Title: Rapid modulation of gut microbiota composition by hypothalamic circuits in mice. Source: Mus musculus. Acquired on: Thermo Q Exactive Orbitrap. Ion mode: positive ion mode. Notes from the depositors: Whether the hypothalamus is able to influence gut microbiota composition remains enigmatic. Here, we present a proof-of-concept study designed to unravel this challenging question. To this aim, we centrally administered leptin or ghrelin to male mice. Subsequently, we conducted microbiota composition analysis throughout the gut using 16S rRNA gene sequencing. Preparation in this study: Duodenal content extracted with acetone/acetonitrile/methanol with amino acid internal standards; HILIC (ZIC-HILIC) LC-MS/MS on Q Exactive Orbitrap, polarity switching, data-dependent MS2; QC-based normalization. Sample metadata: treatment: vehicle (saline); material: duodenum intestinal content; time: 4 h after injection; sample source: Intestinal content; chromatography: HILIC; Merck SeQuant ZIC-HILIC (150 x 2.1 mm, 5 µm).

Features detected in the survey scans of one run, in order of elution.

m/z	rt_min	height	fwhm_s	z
460.276	9.68	2.7e5	22	-
447.224	9.68	2.7e5	19	-
292.132	9.68	2.6e5	19	-
273.108	9.68	2.5e5	16	-
782.568	9.68	2.1e5	22	-
488.270	9.68	1.8e5	13	-
382.196	9.68	1.8e5	22	-
401.239	9.68	1.5e5	26	-
322.143	9.68	1.5e5	22	-
474.255	9.68	1.4e5	26	-
201.123	9.68	1.2e5	22	-
344.227	9.68	1.1e5	68	-
388.253	9.68	1.0e5	29	-
122.084	9.68	7.5e4	52	-
130.123	9.68	6.6e4	22	-
518.281	9.68	6.3e4	26	-
123.085	9.68	6.1e4	22	-
316.186	9.74	1.1e6	13	1
359.228	9.74	1.1e6	13	1
613.282	9.74	8.4e5	13	-
304.186	9.74	5.8e5	22	1
376.186	9.74	5.0e5	19	-
336.158	9.74	4.7e5	19	-
399.271	9.74	4.4e5	19	-
150.112	9.74	4.2e5	13	-
458.260	9.74	3.6e5	16	-
472.276	9.74	3.6e5	16	-
243.134	9.74	3.5e5	16	-
361.208	9.74	3.4e5	48	-
488.250	9.74	3.1e5	16	1
88.039	9.74	3.0e5	83	-
520.276	9.74	3.0e5	22	-
168.065	9.74	2.9e5	22	-
111.055	9.74	2.3e5	51	-
187.108	9.74	2.1e5	19	-
486.291	9.74	2.0e5	22	-
141.102	9.74	1.8e5	22	-
490.287	9.74	1.7e5	16	-
517.298	9.74	1.5e5	22	-
173.128	9.74	1.5e5	13	-
129.066	9.74	1.5e5	51	-
81.042	9.74	1.4e5	42	-
81.047	9.74	1.3e5	35	-
703.318	9.74	1.2e5	13	-
195.123	9.74	1.2e5	26	-
329.324	9.74	1.2e5	55	-
132.077	9.74	1.1e5	19	-
294.181	9.74	1.1e5	13	-
487.287	9.74	1.0e5	22	-
217.118	9.74	9.7e4	16	-
83.066	9.74	9.3e4	29	-
380.181	9.74	8.6e4	26	-
110.060	9.74	8.2e4	26	-
115.063	9.74	7.0e4	26	-
102.128	9.74	6.0e4	58	-
75.100	9.74	5.9e4	22	-
279.134	9.79	9.7e5	13	-
148.060	9.79	7.9e5	13	-
272.160	9.79	4.6e5	13	-
334.197	9.79	3.3e5	16	-
462.238	9.79	3.1e5	13	-
116.082	9.79	2.4e5	10	-
139.050	9.79	2.0e5	26	-
531.312	9.79	1.9e5	41	1
338.171	9.79	1.2e5	22	-
127.086	9.79	1.1e5	32	-
173.092	9.79	1.0e5	26	-
409.244	9.79	9.8e4	16	-
492.246	9.79	8.7e4	22	-
332.170	9.79	8.0e4	19	-
70.065	9.79	5.3e4	19	-
294.144	9.85	1.7e6	10	1
203.139	9.85	1.5e6	13	-
290.171	9.85	1.4e6	19	1
144.982	9.85	9.6e5	77	-
295.128	9.85	8.9e5	16	1
261.144	9.85	8.4e5	16	-
331.197	9.85	6.2e5	22	1
343.197	9.85	4.5e5	19	-
198.097	9.85	2.6e5	13	-
430.265	9.85	2.3e5	22	-
454.265	9.85	1.3e5	13	-
389.202	9.85	1.3e5	13	-
527.317	9.85	9.3e4	29	-
172.133	9.85	5.2e4	29	-
98.060	9.85	5.2e4	42	-
83.058	9.90	6.9e5	57	-
332.181	9.90	4.5e5	38	-
419.250	9.90	2.1e5	13	-
407.194	9.90	1.8e5	10	-
324.155	9.95	7.4e5	19	-
388.218	9.95	4.7e5	19	-
83.081	9.95	2.3e5	73	-
414.234	9.95	2.0e5	25	-
192.101	9.95	1.9e5	19	-
182.985	10.00	6.8e5	54	-
120.056	10.00	2.8e5	141	-
353.324	10.00	1.7e5	147	-
304.132	10.00	1.7e5	16	-
255.134	10.06	9.5e5	12	-
118.104	10.06	7.6e5	12	-
118.069	10.06	7.5e5	16	-
156.042	10.06	5.2e5	12	-
231.145	10.06	4.9e5	16	-
92.110	10.06	4.9e5	48	-
176.139	10.06	4.0e5	12	-
142.123	10.06	3.5e5	54	-
61.029	10.06	2.7e5	19	-
92.002	10.06	1.7e5	16	-
225.098	10.06	1.6e5	67	-
200.164	10.11	3.2e5	41	-
197.001	10.11	1.6e5	25	-
92.003	10.11	1.4e5	22	-
502.497	10.11	1.1e5	64	-
152.070	10.16	1.4e6	25	-
317.181	10.16	7.3e5	25	-
280.129	10.16	4.6e5	10	-
79.990	10.16	3.9e5	41	-
233.149	10.16	3.1e5	10	-
302.171	10.16	2.3e5	13	-
113.071	10.16	1.7e5	38	-
161.092	10.21	7.8e5	13	-
124.089	10.21	6.3e5	10	-
148.097	10.21	3.9e5	23	-
402.234	10.21	2.9e5	22	-
71.069	10.21	2.9e5	10	-
417.234	10.21	2.0e5	19	-
102.066	10.21	1.1e5	13	-
74.096	10.27	1.4e6	57	-
246.144	10.27	1.3e6	13	-
106.086	10.27	1.2e6	10	-
146.980	10.27	4.5e5	124	-
347.192	10.27	3.3e5	23	-
117.102	10.27	2.8e5	13	-
387.223	10.27	2.7e5	19	-
82.042	10.27	2.1e5	51	-
437.203	10.27	2.0e5	16	-
517.298	10.27	1.3e5	13	-
454.265	10.27	1.3e5	16	-
418.229	10.27	1.3e5	23	-
496.339	10.27	1.1e5	19	-
787.602	10.27	1.1e5	19	-
81.064	10.27	6.8e4	26	-
141.066	10.32	1.3e6	19	-
79.029	10.32	7.4e5	103	1
247.129	10.32	5.3e5	19	-
468.318	10.32	4.1e5	13	-
116.107	10.32	3.8e5	13	-
105.068	10.32	3.7e5	13	-
334.139	10.32	3.4e5	10	-
260.160	10.32	2.9e5	13	-
318.166	10.32	2.5e5	38	-
387.259	10.32	2.4e5	13	-
391.218	10.32	2.0e5	22	-
160.133	10.32	1.9e5	26	-
257.160	10.32	1.5e5	19	-
112.076	10.32	1.3e5	19	-
195.123	10.32	1.3e5	19	-
487.287	10.32	1.1e5	13	-
131.162	10.32	1.0e5	19	-
151.096	10.32	1.0e5	16	-
458.260	10.32	9.9e4	16	-
372.310	10.32	8.2e4	26	-
146.092	10.32	7.1e4	13	-
128.071	10.37	1.4e6	13	-
137.046	10.37	1.1e6	102	1
219.134	10.37	9.1e5	13	-
138.116	10.37	7.4e5	38	-
133.032	10.37	6.9e5	29	-
196.097	10.37	6.9e5	13	-
94.053	10.37	6.7e5	135	1
67.042	10.37	6.0e5	93	-
152.054	10.37	4.7e5	26	-
133.099	10.37	4.3e5	41	-
123.097	10.37	3.8e5	29	-
515.281	10.37	3.8e5	16	-
234.149	10.37	3.3e5	32	-
129.105	10.37	3.2e5	42	-
66.034	10.37	2.9e5	1146	-
373.208	10.37	2.8e5	16	-
176.092	10.37	2.7e5	13	-
186.149	10.37	2.6e5	38	-
88.112	10.37	2.5e5	58	-
444.245	10.37	1.7e5	23	-
127.086	10.37	1.6e5	13	-
155.069	10.37	1.6e5	29	-
103.054	10.37	1.2e5	26	-
130.123	10.37	1.2e5	13	-
306.279	10.37	1.0e5	19	-
142.110	10.37	1.0e5	19	-
202.118	10.37	9.8e4	16	-
220.133	10.37	9.7e4	29	-
173.092	10.37	8.5e4	23	-
231.170	10.37	7.6e4	19	-
153.066	10.37	7.2e4	19	-
68.050	10.37	7.0e4	32	-
74.096	10.43	1.7e6	23	1
105.042	10.43	1.3e6	16	-
108.068	10.43	7.0e5	144	-
320.181	10.43	6.4e5	19	-
134.081	10.43	5.9e5	16	-
122.027	10.43	4.4e5	26	-
62.060	10.43	3.8e5	26	-
122.096	10.43	3.7e5	29	-
405.234	10.43	2.9e5	10	-
171.149	10.43	2.7e5	29	-
108.057	10.43	2.4e5	102	-
377.202	10.43	2.0e5	19	-
152.065	10.43	1.9e5	83	-
142.086	10.43	1.7e5	23	-
110.060	10.43	1.6e5	58	-
428.286	10.43	1.6e5	10	-
172.133	10.43	1.3e5	26	-
158.068	10.43	1.2e5	23	-
96.044	10.43	1.0e5	26	-
100.112	10.43	9.3e4	16	-
218.121	10.43	9.2e4	26	-
357.355	10.43	6.5e4	23	-
126.066	10.43	6.3e4	19	-
357.249	10.48	1.6e6	13	-
311.073	10.48	1.3e6	13	-
127.050	10.48	7.7e5	13	-
88.076	10.48	6.3e5	29	-
303.166	10.48	6.1e5	19	-
276.155	10.48	4.1e5	16	-
144.065	10.48	2.3e5	39	-
616.328	10.48	1.6e5	16	-
192.123	10.48	1.4e5	19	-
162.095	10.48	1.3e5	32	-
213.123	10.48	1.3e5	13	-
128.107	10.48	1.2e5	23	-
101.079	10.48	9.6e4	23	-
206.117	10.48	9.5e4	19	-
141.102	10.48	7.8e4	16	-
110.054	10.48	7.4e4	23	-
162.122	10.53	9.6e5	29	-
162.126	10.53	4.4e5	22	-
375.187	10.53	1.4e5	16	-
156.042	10.59	1.1e6	16	-
162.166	10.59	6.3e5	26	-
80.009	10.59	4.8e5	13	-
60.081	10.59	2.2e5	16	-
389.202	10.59	1.6e5	26	-
82.053	10.59	1.1e5	26	-
112.896	10.64	1.6e6	19	-
163.110	10.64	1.4e6	26	-
114.893	10.64	5.2e5	16	-
196.857	10.64	2.8e5	19	-
282.816	10.64	2.7e5	16	-
139.915	10.64	2.1e5	22	-
440.336	10.64	1.2e5	39	-
80.987	10.70	1.3e6	25	-
284.029	10.70	9.2e5	13	-
626.693	10.70	8.9e5	19	-
162.058	10.70	8.8e5	26	-
79.971	10.70	8.5e5	22	-
544.730	10.70	8.3e5	19	-
294.843	10.70	6.1e5	19	-
162.124	10.70	5.8e5	19	-
162.169	10.70	5.7e5	32	-
79.993	10.70	5.2e5	19	-
122.919	10.70	4.9e5	13	-
220.901	10.70	4.9e5	19	-
628.690	10.70	4.6e5	16	-
121.016	10.70	4.2e5	22	-
280.818	10.70	4.1e5	22	-
103.039	10.70	4.0e5	26	-
162.098	10.70	4.0e5	23	-
136.940	10.70	3.7e5	19	-
140.995	10.70	2.8e5	13	-
80.007	10.70	2.8e5	13	-
274.873	10.70	2.6e5	19	-
546.727	10.70	2.3e5	13	-
168.930	10.70	2.2e5	16	-
304.863	10.70	2.0e5	13	-
82.985	10.70	2.0e5	19	-
122.918	10.70	1.9e5	16	-
880.572	10.70	1.3e5	13	-
630.689	10.70	1.3e5	13	-
364.780	10.70	1.2e5	16	-
81.968	10.70	9.7e4	16	-
82.008	10.70	8.9e4	16	-
542.731	10.75	1.6e6	19	-
126.921	10.75	4.2e5	19	-
710.654	10.75	3.5e5	16	-
378.804	10.75	2.6e5	16	-
712.652	10.75	2.4e5	13	-
462.766	10.75	2.1e5	13	-
198.855	10.75	1.1e5	16	-
140.047	10.75	7.7e4	19	-
187.108	10.80	8.8e5	13	-
122.920	10.80	5.0e5	19	-
210.882	10.80	4.4e5	19	-
79.994	10.80	3.8e5	19	-
122.929	10.80	3.7e5	19	-
79.984	10.80	2.1e5	19	-
79.983	10.80	2.0e5	19	-
79.997	10.80	1.9e5	19	-
122.961	10.80	1.7e5	16	-
79.982	10.80	1.5e5	16	-
210.940	10.80	1.0e5	16	-
222.899	10.80	1.0e5	13	-
358.834	10.80	9.3e4	16	-
79.993	10.85	8.7e5	22	-
79.970	10.85	3.3e5	16	-
190.912	10.85	2.6e5	19	-
176.128	10.85	2.1e5	16	-
106.951	10.85	1.4e5	26	-
189.017	10.85	9.7e4	26	-
102.128	10.91	4.1e4	13	-
103.087	10.96	3.3e5	16	-
157.097	10.96	3.2e5	16	-
121.065	10.96	1.8e5	54	-
82.053	10.96	1.0e5	19	-
156.138	10.96	1.0e5	19	-
148.004	11.01	1.1e6	13	-
310.176	11.01	9.6e5	19	1
74.060	11.01	8.2e5	19	-
64.016	11.01	7.2e5	13	-
141.066	11.01	5.9e5	13	-
275.160	11.01	2.6e5	16	-
284.160	11.01	1.5e5	19	-
146.165	11.01	1.1e5	22	-
131.162	11.01	8.5e4	19	-
215.069	11.07	1.1e6	10	-
402.234	11.07	8.2e5	10	-
88.076	11.07	5.2e5	35	-
432.245	11.07	4.1e5	13	-
128.107	11.07	9.3e4	22	-
502.498	11.07	6.9e4	22	-
162.076	11.12	1.5e6	13	-
245.186	11.12	1.0e6	13	-
213.123	11.12	9.2e5	13	-
90.059	11.12	6.6e5	28	-
520.509	11.12	5.1e5	48	1
347.192	11.12	4.0e5	13	-
688.155	11.12	4.0e5	16	-
333.177	11.12	3.6e5	13	-
203.139	11.12	3.6e5	22	-
147.076	11.12	2.1e5	16	-
371.132	11.12	1.8e5	16	-
377.203	11.12	1.6e5	16	-
188.103	11.12	1.5e5	13	-
276.155	11.12	1.3e5	16	-
132.097	11.17	7.1e5	32	-
87.044	11.17	5.9e5	32	-
239.102	11.17	5.8e5	19	-
121.065	11.17	4.8e5	16	-
133.099	11.17	4.4e5	35	-
758.569	11.17	3.0e5	29	-
77.091	11.17	2.5e5	41	-
89.071	11.17	2.0e5	10	-
243.170	11.17	1.6e5	25	-
334.160	11.17	1.2e5	10	-
435.208	11.17	9.5e4	19	-
114.055	11.17	9.2e4	41	-
132.107	11.23	4.9e5	41	-
158.118	11.23	2.6e5	32	-
172.133	11.23	1.3e5	38	-
195.123	11.23	1.2e5	32	-
72.055	11.28	1.4e6	9	-
115.050	11.28	5.7e5	9	-
172.031	11.28	4.3e5	13	-
128.082	11.28	1.8e5	19	-
408.310	11.28	1.5e5	32	-
90.078	11.33	6.8e5	28	-
175.107	11.33	6.7e5	19	-
67.042	11.33	6.6e5	134	-
83.058	11.33	5.0e5	41	-
132.059	11.33	4.7e5	19	-
374.203	11.33	2.3e5	25	-
303.165	11.33	2.0e5	22	-
249.155	11.33	1.8e5	13	-
106.052	11.33	1.3e5	32	-
87.055	11.33	9.8e4	22	-
60.081	11.38	2.5e5	57	-
363.187	11.38	2.0e5	19	-
407.228	11.38	1.0e5	22	-
70.065	11.44	6.7e5	38	-
182.985	11.44	5.2e5	16	-
152.054	11.44	4.3e5	32	-
90.033	11.44	4.1e5	29	-
91.061	11.44	3.8e5	16	-
121.081	11.44	3.5e5	32	-
188.128	11.44	3.2e5	16	-
145.097	11.44	2.3e5	10	-
138.049	11.44	2.0e5	13	-
187.108	11.44	1.7e5	19	-
80.050	11.44	1.7e5	211	-
206.118	11.44	1.6e5	32	-
215.139	11.44	1.5e5	13	-
158.068	11.44	1.3e5	26	-
103.054	11.44	1.1e5	13	-
81.064	11.44	7.3e4	218	-
122.071	11.49	1.3e6	10	-
173.092	11.49	5.2e5	19	-
140.068	11.49	1.7e5	16	-
121.065	11.54	1.5e6	13	-
64.014	11.54	1.3e6	16	-
128.071	11.54	9.1e5	19	-
